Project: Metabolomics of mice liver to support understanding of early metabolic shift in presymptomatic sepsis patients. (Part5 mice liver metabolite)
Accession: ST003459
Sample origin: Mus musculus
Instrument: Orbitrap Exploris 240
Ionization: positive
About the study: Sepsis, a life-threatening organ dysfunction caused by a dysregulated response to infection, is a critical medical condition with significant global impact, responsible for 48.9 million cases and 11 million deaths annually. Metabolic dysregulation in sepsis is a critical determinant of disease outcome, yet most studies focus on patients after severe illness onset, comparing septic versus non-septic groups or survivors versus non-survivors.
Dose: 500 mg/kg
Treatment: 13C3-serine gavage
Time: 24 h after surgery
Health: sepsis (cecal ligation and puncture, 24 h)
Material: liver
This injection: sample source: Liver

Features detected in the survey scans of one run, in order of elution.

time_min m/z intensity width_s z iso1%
7.76 242.211 8.5e5 3 - -
7.76 95.085 5.6e5 7 - -
7.76 304.894 4.9e5 75 - -
7.76 249.149 4.3e5 4 - -
7.76 235.133 4.1e5 5 - -
7.78 255.158 5.5e5 7 - -
7.79 195.138 3.5e5 4 - -
7.81 346.222 7.7e5 3 - -
7.81 219.138 3.9e5 4 - -
7.82 225.061 1.9e6 3 - -
7.82 183.138 2.8e5 3 - -
7.83 448.218 1.8e6 3 - -
7.83 240.196 5.4e5 4 - -
7.83 215.164 4.5e5 5 - -
7.84 265.104 9.2e5 3 - -
7.84 170.154 7.2e5 3 - -
7.84 237.157 6.7e5 3 - -
7.85 308.170 6.0e5 3 - -
7.85 237.146 5.4e5 3 - -
7.85 442.337 4.6e5 4 - -
7.85 83.086 2.8e5 4 - -
7.85 73.084 2.8e5 83 - -
7.86 317.243 5.9e5 3 - -
7.86 226.951 2.5e5 39 - -
7.89 174.992 1.4e6 3 - -
7.89 534.255 1.1e6 3 - -
7.89 348.990 8.3e5 3 - -
7.89 350.987 6.3e5 3 - -
7.89 98.984 5.2e5 3 - -
7.89 254.994 4.5e5 3 - -
7.89 227.164 2.5e5 16 - -
7.90 244.206 4.0e5 3 - -
7.90 187.126 2.2e5 81 - -
7.91 376.260 1.8e6 3 - -
7.92 158.027 2.2e5 83 - -
7.93 202.180 6.3e5 3 - -
7.93 266.139 4.3e5 3 - -
7.93 197.154 3.4e5 11 - -
7.94 242.211 4.9e5 3 - -
7.94 123.080 2.0e5 6 - -
